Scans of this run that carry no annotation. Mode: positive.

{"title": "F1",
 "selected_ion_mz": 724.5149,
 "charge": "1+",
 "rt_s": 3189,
 "peaks": [[183.983, 7], [359.319, 21], [360.298, 36], [361.294, 21], [364.300, 85], [365.313, 100], [366.297, 48], [599.558, 6], [705.627, 18], [706.612, 35]]}

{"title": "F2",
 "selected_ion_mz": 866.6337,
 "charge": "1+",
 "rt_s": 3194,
 "peaks": [[655.653, 5], [656.745, 21], [684.324, 7], [726.349, 6], [782.675, 10], [807.534, 31], [808.498, 21], [809.655, 100], [832.527, 5], [849.726, 16]]}

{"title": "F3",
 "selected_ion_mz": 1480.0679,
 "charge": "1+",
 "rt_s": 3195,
 "peaks": [[720.650, 48], [721.608, 76], [722.676, 77], [723.737, 33], [734.827, 15], [758.673, 34], [759.652, 73], [760.684, 100], [761.673, 48], [773.732, 25]]}

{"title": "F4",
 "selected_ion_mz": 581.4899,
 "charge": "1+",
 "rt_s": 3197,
 "peaks": [[201.150, 7], [267.223, 13], [279.218, 100], [283.197, 12], [489.481, 8], [507.475, 8], [525.251, 14], [562.857, 12], [563.521, 40], [564.544, 8]]}

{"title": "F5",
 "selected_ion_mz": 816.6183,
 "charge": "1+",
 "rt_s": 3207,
 "peaks": [[183.990, 16], [605.615, 100], [629.673, 10], [630.710, 11], [631.654, 87], [675.562, 14], [718.567, 20], [757.569, 30], [758.691, 18], [798.697, 9]]}

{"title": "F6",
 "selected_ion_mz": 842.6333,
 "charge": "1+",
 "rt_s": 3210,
 "peaks": [[184.003, 77], [341.374, 4], [655.627, 10], [656.675, 17], [657.656, 100], [782.719, 7], [783.607, 20], [784.648, 56], [824.683, 14]]}

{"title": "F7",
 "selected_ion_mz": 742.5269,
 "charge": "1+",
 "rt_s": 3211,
 "peaks": [[146.982, 9], [184.073, 100], [313.273, 11], [314.277, 14], [315.280, 7], [537.487, 5], [559.469, 6], [601.509, 32]]}

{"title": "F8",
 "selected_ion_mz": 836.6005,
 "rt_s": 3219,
 "peaks": [[183.977, 58], [184.965, 14], [651.596, 100], [749.543, 6]]}

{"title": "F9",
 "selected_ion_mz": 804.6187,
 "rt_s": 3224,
 "peaks": [[146.982, 16], [184.073, 100], [599.502, 8], [605.549, 18], [621.484, 61], [745.477, 20]]}

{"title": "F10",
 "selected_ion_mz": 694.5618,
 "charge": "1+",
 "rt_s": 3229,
 "peaks": [[184.073, 100], [185.077, 25], [186.077, 10]]}

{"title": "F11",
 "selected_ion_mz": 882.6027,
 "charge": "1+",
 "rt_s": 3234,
 "peaks": [[184.073, 100], [255.232, 24], [256.235, 19], [283.262, 25], [284.268, 17], [308.003, 14], [478.330, 12], [502.328, 23], [504.344, 15], [795.489, 68]]}

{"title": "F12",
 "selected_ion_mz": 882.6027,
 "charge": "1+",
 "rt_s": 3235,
 "peaks": [[283.279, 26], [502.433, 28], [504.409, 20], [600.416, 19], [626.415, 26], [795.622, 100], [796.690, 21], [822.551, 90], [823.618, 37], [864.776, 24]]}

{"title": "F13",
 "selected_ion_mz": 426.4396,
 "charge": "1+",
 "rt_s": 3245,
 "peaks": [[170.202, 13], [296.346, 38], [328.996, 7], [356.424, 12], [391.352, 6], [396.653, 6], [398.219, 5], [408.480, 100], [409.481, 35], [418.259, 6]]}

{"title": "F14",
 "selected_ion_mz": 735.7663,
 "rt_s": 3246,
 "peaks": [[184.073, 100], [185.077, 17], [186.077, 6], [368.388, 100]]}

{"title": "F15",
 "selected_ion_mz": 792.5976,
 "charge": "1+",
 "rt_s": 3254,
 "peaks": [[184.020, 35], [607.651, 13], [651.613, 100]]}

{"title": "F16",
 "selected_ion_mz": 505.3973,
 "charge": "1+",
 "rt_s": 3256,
 "peaks": [[259.195, 5], [393.387, 5], [445.399, 13], [446.523, 6], [447.528, 10], [469.505, 10], [486.744, 13], [487.539, 100], [488.440, 24], [497.075, 14]]}

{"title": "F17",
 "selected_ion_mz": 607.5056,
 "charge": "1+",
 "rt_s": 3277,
 "peaks": [[261.203, 4], [265.210, 6], [266.221, 5], [267.254, 5], [279.229, 100], [309.260, 5], [551.302, 18], [589.569, 15]]}

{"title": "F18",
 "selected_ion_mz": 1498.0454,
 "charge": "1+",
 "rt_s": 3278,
 "peaks": [[731.543, 26], [732.721, 81], [748.593, 14], [749.726, 27], [750.729, 10], [766.657, 100], [767.729, 41], [780.677, 24], [949.657, 25], [950.769, 36]]}

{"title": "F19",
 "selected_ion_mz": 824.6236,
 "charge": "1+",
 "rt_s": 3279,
 "peaks": [[184.005, 45], [625.580, 48], [639.650, 100], [683.608, 16], [723.612, 10], [726.715, 8], [742.606, 30], [765.574, 28], [766.646, 46], [806.722, 18]]}

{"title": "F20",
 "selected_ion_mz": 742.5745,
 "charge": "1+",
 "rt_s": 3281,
 "peaks": [[184.024, 64], [502.421, 5], [601.593, 100], [682.583, 34], [683.557, 13]]}

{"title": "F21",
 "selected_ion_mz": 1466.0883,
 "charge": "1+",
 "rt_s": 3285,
 "peaks": [[719.623, 26], [731.672, 32], [732.644, 100], [734.577, 76], [735.709, 41], [746.687, 22], [748.683, 19], [792.543, 17], [917.649, 43], [918.682, 47]]}

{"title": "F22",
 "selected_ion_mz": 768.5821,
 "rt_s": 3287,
 "peaks": [[183.990, 100], [184.982, 11], [527.351, 4], [627.588, 12], [708.586, 7], [709.554, 14]]}

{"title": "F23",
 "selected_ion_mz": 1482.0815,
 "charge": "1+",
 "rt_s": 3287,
 "peaks": [[716.708, 56], [734.589, 46], [735.642, 74], [736.749, 50], [740.614, 20], [746.684, 40], [747.682, 98], [748.678, 47], [764.621, 24], [766.665, 100]]}

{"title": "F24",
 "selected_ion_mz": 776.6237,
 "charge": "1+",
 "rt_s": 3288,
 "peaks": [[93.070, 5], [184.073, 100], [185.077, 15], [186.078, 13], [385.273, 17], [386.277, 31], [387.280, 21], [390.278, 6], [391.281, 8], [591.536, 5]]}

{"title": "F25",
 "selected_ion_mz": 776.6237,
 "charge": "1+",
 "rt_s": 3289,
 "peaks": [[385.308, 18], [386.312, 36], [387.338, 24], [390.338, 68], [391.324, 100], [392.319, 54], [577.601, 62], [591.611, 86], [635.612, 18], [758.612, 32]]}

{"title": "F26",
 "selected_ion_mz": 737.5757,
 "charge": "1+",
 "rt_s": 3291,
 "peaks": [[184.073, 100], [185.077, 35], [186.078, 28]]}

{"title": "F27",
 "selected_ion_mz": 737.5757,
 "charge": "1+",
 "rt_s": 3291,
 "peaks": [[184.014, 100], [184.993, 40], [185.980, 27]]}

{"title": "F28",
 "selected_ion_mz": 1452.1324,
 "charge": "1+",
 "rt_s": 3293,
 "peaks": [[717.967, 9], [718.697, 100], [732.728, 12], [734.664, 71], [735.682, 5], [748.688, 15], [917.740, 9], [1393.200, 4]]}

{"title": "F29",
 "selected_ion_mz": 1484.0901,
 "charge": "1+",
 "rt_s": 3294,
 "peaks": [[716.673, 17], [718.628, 99], [732.641, 11], [742.636, 100], [756.662, 15], [766.618, 71], [768.595, 33], [780.731, 12], [925.702, 9], [949.696, 10]]}

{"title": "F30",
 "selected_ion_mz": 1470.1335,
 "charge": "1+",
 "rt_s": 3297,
 "peaks": [[734.681, 61], [735.669, 100], [736.642, 53], [748.675, 9], [749.677, 14], [750.658, 8], [918.743, 7], [919.711, 5], [1411.113, 5]]}

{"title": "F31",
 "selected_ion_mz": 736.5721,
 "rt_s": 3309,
 "peaks": [[184.013, 100], [185.000, 31], [186.002, 13]]}

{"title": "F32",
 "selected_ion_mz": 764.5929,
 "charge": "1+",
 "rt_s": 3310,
 "peaks": [[125.000, 4], [184.073, 100], [185.077, 43], [186.078, 43], [187.081, 9]]}

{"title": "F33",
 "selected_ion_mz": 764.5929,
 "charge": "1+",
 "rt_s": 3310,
 "peaks": [[183.944, 100], [184.968, 52], [185.976, 53], [186.949, 12], [705.507, 18]]}

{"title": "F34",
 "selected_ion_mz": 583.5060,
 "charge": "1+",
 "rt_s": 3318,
 "peaks": [[203.139, 9], [267.214, 7], [269.229, 18], [277.223, 8], [279.254, 100], [285.185, 14], [491.537, 17], [509.530, 8], [547.552, 5], [565.551, 32]]}

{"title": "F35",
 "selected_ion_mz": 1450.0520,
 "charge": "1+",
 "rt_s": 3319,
 "peaks": [[361.306, 11], [362.282, 8], [364.268, 29], [365.301, 17], [584.628, 10], [724.591, 60], [725.649, 100], [726.594, 54], [947.869, 16], [948.821, 19]]}

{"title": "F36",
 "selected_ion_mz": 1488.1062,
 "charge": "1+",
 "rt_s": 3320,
 "peaks": [[669.480, 24], [720.613, 26], [728.644, 45], [744.604, 100], [758.384, 9], [760.890, 15], [782.657, 41], [1204.584, 16], [1428.975, 15], [1471.128, 10]]}

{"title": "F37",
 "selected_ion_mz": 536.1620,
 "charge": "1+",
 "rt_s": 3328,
 "peaks": [[147.066, 16], [149.045, 42], [221.084, 14], [223.064, 11], [281.051, 100], [299.061, 64], [326.966, 13], [341.018, 16], [344.976, 14], [415.037, 51]]}

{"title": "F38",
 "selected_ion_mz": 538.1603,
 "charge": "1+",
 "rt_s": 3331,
 "peaks": [[147.065, 26], [149.045, 68], [281.051, 84], [282.051, 42], [283.048, 100], [299.061, 53], [300.062, 25], [301.059, 63], [343.015, 20], [417.034, 85]]}

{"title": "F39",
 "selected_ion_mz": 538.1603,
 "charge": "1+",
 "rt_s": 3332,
 "peaks": [[281.061, 12], [282.066, 6], [283.061, 15], [505.114, 50], [520.214, 7], [521.189, 100]]}

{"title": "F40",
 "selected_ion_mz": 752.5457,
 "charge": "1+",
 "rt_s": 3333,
 "peaks": [[364.322, 69], [365.312, 100], [366.322, 46], [387.366, 26], [388.348, 51], [389.345, 39], [390.321, 29], [391.317, 42], [392.322, 24], [734.636, 46]]}

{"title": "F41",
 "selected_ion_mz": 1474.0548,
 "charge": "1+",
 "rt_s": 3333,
 "peaks": [[364.282, 21], [504.502, 9], [706.682, 7], [723.979, 9], [724.609, 31], [732.634, 7], [744.664, 16], [750.573, 100], [782.595, 15], [972.935, 18]]}

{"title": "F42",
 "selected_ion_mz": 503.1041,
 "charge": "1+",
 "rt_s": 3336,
 "peaks": [[147.066, 38], [149.045, 97], [221.084, 28], [281.051, 100], [299.061, 62], [326.965, 34], [341.017, 25], [344.976, 38], [359.028, 16], [415.036, 54]]}

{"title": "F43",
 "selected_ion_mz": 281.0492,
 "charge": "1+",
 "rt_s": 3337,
 "peaks": [[122.994, 7], [128.046, 6], [165.193, 7], [189.171, 10], [199.251, 4], [224.285, 5], [235.288, 5], [263.231, 100], [265.039, 7], [267.101, 7]]}

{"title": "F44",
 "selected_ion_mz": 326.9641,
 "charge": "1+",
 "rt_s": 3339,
 "peaks": [[133.086, 14], [137.063, 21], [174.953, 16], [200.202, 12], [221.097, 17], [251.019, 100], [265.846, 12], [266.968, 24], [308.295, 15], [309.207, 57]]}

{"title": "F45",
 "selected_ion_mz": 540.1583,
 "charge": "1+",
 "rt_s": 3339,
 "peaks": [[149.045, 47], [151.041, 33], [281.051, 27], [282.051, 29], [283.048, 100], [284.048, 29], [285.045, 39], [301.059, 60], [303.056, 26], [419.032, 67]]}

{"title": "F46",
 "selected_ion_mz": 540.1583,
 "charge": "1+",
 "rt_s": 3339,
 "peaks": [[283.087, 13], [284.094, 6], [285.083, 6], [507.188, 44], [523.173, 100]]}

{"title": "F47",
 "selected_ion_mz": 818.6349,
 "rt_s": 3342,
 "peaks": [[183.936, 86], [504.443, 8], [552.432, 6], [633.647, 30], [677.426, 19], [720.586, 6], [758.647, 4], [759.617, 42], [760.641, 100], [818.641, 4]]}

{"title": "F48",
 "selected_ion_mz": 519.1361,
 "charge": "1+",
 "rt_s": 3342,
 "peaks": [[147.065, 25], [149.045, 58], [221.084, 14], [281.051, 100], [299.061, 57], [326.965, 24], [341.016, 13], [344.975, 23], [359.029, 10], [415.036, 15]]}

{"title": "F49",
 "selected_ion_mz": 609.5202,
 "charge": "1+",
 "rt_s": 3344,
 "peaks": [[203.081, 7], [261.300, 6], [269.154, 10], [279.221, 100], [285.268, 9], [287.238, 10], [305.263, 36], [311.186, 8], [517.507, 13], [591.565, 48]]}

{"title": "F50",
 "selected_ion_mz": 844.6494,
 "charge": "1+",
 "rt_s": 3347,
 "peaks": [[184.086, 8], [659.709, 24], [784.658, 19], [785.653, 86], [786.712, 100], [826.794, 7]]}

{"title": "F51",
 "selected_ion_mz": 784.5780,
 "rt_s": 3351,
 "peaks": [[146.982, 94], [147.985, 8], [184.073, 100], [578.522, 23], [579.525, 24], [599.501, 6], [600.503, 25], [601.507, 34], [724.496, 6], [725.500, 8]]}

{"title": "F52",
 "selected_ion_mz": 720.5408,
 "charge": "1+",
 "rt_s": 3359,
 "peaks": [[184.073, 100], [185.077, 12], [579.524, 28]]}

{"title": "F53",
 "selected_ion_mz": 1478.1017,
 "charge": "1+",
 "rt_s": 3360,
 "peaks": [[692.779, 26], [718.611, 100], [732.673, 11], [744.776, 11], [745.720, 8], [760.685, 57], [774.779, 10], [786.691, 23], [943.726, 12], [1419.173, 10]]}

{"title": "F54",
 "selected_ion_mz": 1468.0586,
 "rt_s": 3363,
 "peaks": [[577.574, 57], [706.759, 18], [707.781, 20], [718.678, 29], [734.755, 63], [749.940, 17], [750.659, 100], [760.819, 20], [761.748, 34], [762.747, 17]]}

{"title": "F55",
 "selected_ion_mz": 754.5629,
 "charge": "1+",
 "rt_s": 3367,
 "peaks": [[146.982, 61], [184.073, 6], [549.525, 50], [571.512, 20], [695.498, 100], [754.572, 13]]}

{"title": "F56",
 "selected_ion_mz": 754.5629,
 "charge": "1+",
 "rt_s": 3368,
 "peaks": [[611.716, 8], [612.736, 21], [613.644, 100], [695.594, 43]]}

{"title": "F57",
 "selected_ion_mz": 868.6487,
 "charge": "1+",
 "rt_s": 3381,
 "peaks": [[464.462, 7], [661.655, 6], [683.672, 51], [685.658, 9], [783.598, 17], [808.560, 12], [809.613, 48], [810.625, 100], [850.656, 12], [851.544, 7]]}

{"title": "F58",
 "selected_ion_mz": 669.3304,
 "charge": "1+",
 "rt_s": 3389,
 "peaks": [[277.283, 12], [295.227, 100], [340.010, 35], [651.228, 6], [652.282, 78]]}

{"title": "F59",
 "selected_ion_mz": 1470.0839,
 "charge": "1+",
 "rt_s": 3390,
 "peaks": [[363.246, 9], [364.329, 15], [603.565, 100], [725.722, 4], [726.561, 43], [744.528, 64], [966.898, 11]]}

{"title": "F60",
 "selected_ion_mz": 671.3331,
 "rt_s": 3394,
 "peaks": [[277.305, 9], [295.292, 74], [296.280, 22], [297.283, 32], [340.057, 15], [341.068, 10], [341.978, 41], [652.808, 8], [653.698, 24], [654.445, 100]]}

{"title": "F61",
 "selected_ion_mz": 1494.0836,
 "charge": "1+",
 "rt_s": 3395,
 "peaks": [[603.655, 67], [604.701, 57], [627.624, 82], [628.658, 54], [734.778, 67], [750.771, 60], [760.694, 68], [761.762, 50], [768.674, 100], [769.711, 67]]}

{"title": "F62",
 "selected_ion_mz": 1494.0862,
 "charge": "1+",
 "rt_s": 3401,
 "peaks": [[603.673, 32], [627.598, 94], [726.590, 46], [734.705, 56], [760.688, 52], [768.552, 100], [774.662, 26], [775.715, 32], [776.723, 20], [990.976, 17]]}

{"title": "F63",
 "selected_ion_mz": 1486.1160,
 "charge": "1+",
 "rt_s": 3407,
 "peaks": [[577.623, 8], [627.674, 18], [718.691, 63], [732.780, 7], [768.740, 100], [782.749, 7], [1426.568, 4]]}

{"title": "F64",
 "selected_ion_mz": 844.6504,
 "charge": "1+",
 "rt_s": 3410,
 "peaks": [[183.986, 10], [310.019, 10], [462.435, 20], [645.747, 7], [659.685, 100], [703.742, 22], [784.799, 9], [785.685, 54], [786.790, 65], [826.833, 22]]}

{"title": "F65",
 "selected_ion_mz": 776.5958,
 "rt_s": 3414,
 "peaks": [[184.041, 80], [185.027, 20], [186.072, 5], [387.349, 36], [390.323, 100], [416.417, 4], [418.398, 11], [758.664, 15]]}

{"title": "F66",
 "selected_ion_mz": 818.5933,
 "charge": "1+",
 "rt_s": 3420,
 "peaks": [[183.990, 94], [550.388, 15], [633.635, 25], [676.633, 13], [677.599, 21], [758.607, 14], [759.597, 100], [774.616, 14], [775.578, 20]]}

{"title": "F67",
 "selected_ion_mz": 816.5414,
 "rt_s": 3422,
 "peaks": [[120.966, 14], [146.982, 11], [164.008, 49], [184.073, 23], [633.521, 12], [653.550, 29], [675.531, 100], [757.513, 38], [773.509, 37], [816.552, 19]]}

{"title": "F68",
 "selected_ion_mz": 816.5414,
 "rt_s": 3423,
 "peaks": [[631.689, 18], [675.629, 79], [693.645, 8], [757.624, 72], [773.596, 100]]}

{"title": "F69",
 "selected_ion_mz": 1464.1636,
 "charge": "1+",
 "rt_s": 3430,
 "peaks": [[718.717, 5], [719.923, 10], [720.683, 100], [734.671, 11], [744.646, 71], [745.647, 7], [758.657, 13], [903.731, 5], [927.712, 9], [1405.137, 5]]}

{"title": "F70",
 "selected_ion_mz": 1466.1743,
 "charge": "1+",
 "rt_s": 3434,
 "peaks": [[720.670, 100], [721.654, 91], [722.657, 48], [734.711, 12], [744.683, 35], [745.712, 64], [746.678, 82], [759.686, 11], [760.693, 16], [1407.173, 12]]}

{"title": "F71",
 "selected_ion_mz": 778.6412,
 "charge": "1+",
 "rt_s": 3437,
 "peaks": [[164.008, 6], [184.073, 100], [185.077, 39], [186.078, 39], [187.081, 8], [389.305, 6], [462.334, 7], [490.365, 4], [637.513, 10]]}

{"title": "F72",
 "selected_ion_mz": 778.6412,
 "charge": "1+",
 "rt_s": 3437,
 "peaks": [[183.990, 14], [389.371, 30], [390.322, 73], [391.335, 12], [392.350, 23], [393.312, 15], [523.406, 12], [593.660, 11], [637.658, 100], [760.659, 21]]}

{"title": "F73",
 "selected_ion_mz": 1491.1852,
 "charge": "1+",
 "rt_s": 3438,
 "peaks": [[744.721, 58], [745.728, 67], [746.720, 100], [747.684, 85], [758.706, 11], [759.705, 12], [760.724, 12], [761.706, 9], [928.748, 9], [1432.172, 8]]}

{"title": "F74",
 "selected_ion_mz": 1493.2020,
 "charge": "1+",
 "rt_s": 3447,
 "peaks": [[746.023, 7], [746.832, 100], [747.730, 86], [748.698, 6], [760.768, 14], [761.763, 14], [929.735, 8], [930.793, 8], [1434.264, 6]]}

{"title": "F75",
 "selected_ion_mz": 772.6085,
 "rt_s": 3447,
 "peaks": [[184.018, 100], [184.998, 17], [505.410, 5], [711.663, 6], [712.624, 26], [713.594, 5], [729.575, 4]]}

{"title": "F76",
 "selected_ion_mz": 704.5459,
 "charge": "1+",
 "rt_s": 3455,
 "peaks": [[339.324, 19], [340.303, 30], [341.316, 18], [364.288, 73], [365.272, 100], [366.253, 54], [390.308, 5], [391.318, 8], [685.580, 11], [686.601, 32]]}

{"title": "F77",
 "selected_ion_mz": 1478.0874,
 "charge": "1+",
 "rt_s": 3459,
 "peaks": [[720.693, 43], [733.792, 16], [734.692, 51], [746.690, 100], [747.751, 15], [748.613, 24], [760.660, 53], [777.708, 28], [778.668, 32], [1421.260, 16]]}

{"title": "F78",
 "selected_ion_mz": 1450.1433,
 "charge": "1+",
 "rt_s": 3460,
 "peaks": [[746.732, 69], [747.737, 100], [748.688, 75]]}

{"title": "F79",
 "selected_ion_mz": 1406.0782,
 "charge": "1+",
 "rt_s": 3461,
 "peaks": [[95.085, 5], [109.101, 5], [266.284, 6], [279.268, 10], [280.271, 7], [339.289, 100], [340.292, 60], [341.295, 12], [364.261, 16], [365.264, 9]]}

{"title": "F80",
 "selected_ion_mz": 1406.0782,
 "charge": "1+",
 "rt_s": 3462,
 "peaks": [[339.251, 16], [364.279, 38], [365.257, 25], [561.570, 11], [562.595, 15], [702.626, 61], [703.603, 100], [704.587, 60], [925.848, 29], [926.912, 28]]}

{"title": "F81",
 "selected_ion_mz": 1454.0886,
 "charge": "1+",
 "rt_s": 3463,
 "peaks": [[364.215, 23], [389.294, 12], [390.366, 5], [392.265, 5], [561.625, 6], [611.570, 10], [702.597, 29], [752.534, 100], [924.777, 8], [974.769, 14]]}

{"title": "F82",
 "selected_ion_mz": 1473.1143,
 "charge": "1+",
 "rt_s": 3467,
 "peaks": [[629.573, 29], [630.669, 55], [631.635, 46], [703.759, 18], [746.677, 74], [770.695, 29], [771.658, 79], [772.716, 100], [994.676, 30], [1456.110, 22]]}

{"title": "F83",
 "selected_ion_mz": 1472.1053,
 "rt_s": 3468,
 "peaks": [[629.586, 100], [702.745, 18], [769.794, 47], [770.717, 87], [848.493, 14], [849.505, 13], [992.947, 19], [1411.199, 16], [1454.277, 21], [1472.104, 84]]}

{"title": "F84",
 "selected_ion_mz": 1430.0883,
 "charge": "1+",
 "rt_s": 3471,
 "peaks": [[121.101, 5], [135.117, 4], [265.252, 4], [279.267, 5], [339.289, 100], [340.292, 36], [364.261, 8], [390.276, 11]]}

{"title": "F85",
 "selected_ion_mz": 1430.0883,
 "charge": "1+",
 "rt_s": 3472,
 "peaks": [[339.257, 23], [364.232, 24], [390.251, 55], [391.270, 18], [702.556, 63], [703.591, 49], [728.567, 100], [729.597, 87], [950.828, 27], [951.819, 51]]}

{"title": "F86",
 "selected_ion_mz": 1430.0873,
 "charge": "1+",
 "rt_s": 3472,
 "peaks": [[339.310, 18], [364.281, 16], [390.312, 33], [561.587, 9], [587.603, 14], [702.604, 60], [710.681, 4], [728.586, 100], [950.838, 40]]}

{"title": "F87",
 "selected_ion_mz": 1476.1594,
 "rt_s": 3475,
 "peaks": [[730.738, 17], [732.771, 49], [744.754, 57], [746.737, 37], [747.767, 27], [748.723, 35], [772.692, 100], [773.701, 77], [774.741, 47], [997.057, 37]]}

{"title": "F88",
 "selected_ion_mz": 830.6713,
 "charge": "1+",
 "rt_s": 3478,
 "peaks": [[183.995, 57], [630.908, 8], [631.595, 90], [645.661, 67], [689.640, 38], [770.594, 11], [771.587, 100], [772.625, 14], [787.622, 14], [812.756, 26]]}

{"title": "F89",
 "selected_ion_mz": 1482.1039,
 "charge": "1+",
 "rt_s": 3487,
 "peaks": [[720.708, 100], [729.638, 14], [734.734, 16], [735.663, 19], [747.699, 13], [748.747, 22], [752.806, 14], [762.738, 69], [776.784, 27], [945.734, 21]]}

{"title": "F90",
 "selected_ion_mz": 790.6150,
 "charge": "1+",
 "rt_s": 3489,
 "peaks": [[184.025, 100], [185.010, 20], [185.995, 7], [605.591, 17], [747.533, 6]]}

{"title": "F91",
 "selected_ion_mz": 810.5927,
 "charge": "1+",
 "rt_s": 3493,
 "peaks": [[146.982, 100], [184.073, 66], [467.253, 4], [605.551, 45], [606.553, 12], [627.532, 71], [628.535, 20], [751.524, 24], [752.528, 8], [810.598, 9]]}

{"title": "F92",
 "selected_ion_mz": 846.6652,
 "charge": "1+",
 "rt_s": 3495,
 "peaks": [[183.976, 42], [661.601, 47], [705.615, 15], [786.662, 17], [787.613, 100], [788.653, 64], [828.851, 7]]}

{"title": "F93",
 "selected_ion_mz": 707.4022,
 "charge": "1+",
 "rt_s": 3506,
 "peaks": [[183.953, 14], [321.975, 34], [333.309, 28], [351.300, 100], [439.302, 5], [587.538, 8], [609.579, 19], [689.642, 15], [690.397, 32]]}

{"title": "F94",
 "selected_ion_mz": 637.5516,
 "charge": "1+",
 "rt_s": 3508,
 "peaks": [[289.352, 4], [305.367, 5], [307.327, 100], [311.229, 6], [581.336, 18], [619.687, 27]]}

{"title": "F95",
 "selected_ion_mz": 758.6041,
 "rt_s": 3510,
 "peaks": [[183.958, 100], [489.270, 6], [504.375, 6], [617.607, 27], [659.582, 12], [660.581, 12], [698.542, 5]]}

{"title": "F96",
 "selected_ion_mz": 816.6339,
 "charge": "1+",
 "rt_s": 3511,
 "peaks": [[183.958, 100], [184.978, 27], [185.973, 10], [757.576, 18], [773.499, 11]]}

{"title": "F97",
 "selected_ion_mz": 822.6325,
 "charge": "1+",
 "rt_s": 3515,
 "peaks": [[184.017, 100], [681.692, 13], [763.651, 4]]}

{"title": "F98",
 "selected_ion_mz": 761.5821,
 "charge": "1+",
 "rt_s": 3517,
 "peaks": [[183.998, 100], [184.987, 9], [294.260, 17], [295.318, 4]]}

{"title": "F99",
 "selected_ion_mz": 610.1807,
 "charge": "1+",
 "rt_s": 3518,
 "peaks": [[149.045, 13], [221.084, 31], [239.095, 8], [266.999, 12], [281.051, 20], [285.010, 19], [299.062, 12], [355.070, 100], [400.984, 15], [415.037, 11]]}

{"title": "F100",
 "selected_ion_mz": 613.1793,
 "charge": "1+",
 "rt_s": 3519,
 "peaks": [[221.032, 5], [222.043, 4], [283.006, 5], [355.087, 45], [356.078, 75], [357.066, 100], [358.035, 79], [373.093, 5], [374.101, 5], [580.139, 9]]}

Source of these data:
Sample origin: Homo sapiens
Instrument: LTQ Orbitrap Velos
Study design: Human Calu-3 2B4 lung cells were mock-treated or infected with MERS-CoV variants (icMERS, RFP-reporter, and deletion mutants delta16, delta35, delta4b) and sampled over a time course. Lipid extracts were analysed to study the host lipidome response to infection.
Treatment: icMERS-CoV infection
Method: lipidomics, positive mode
Material: Calu-3 2B4 cells
Time: 7 hours
Study: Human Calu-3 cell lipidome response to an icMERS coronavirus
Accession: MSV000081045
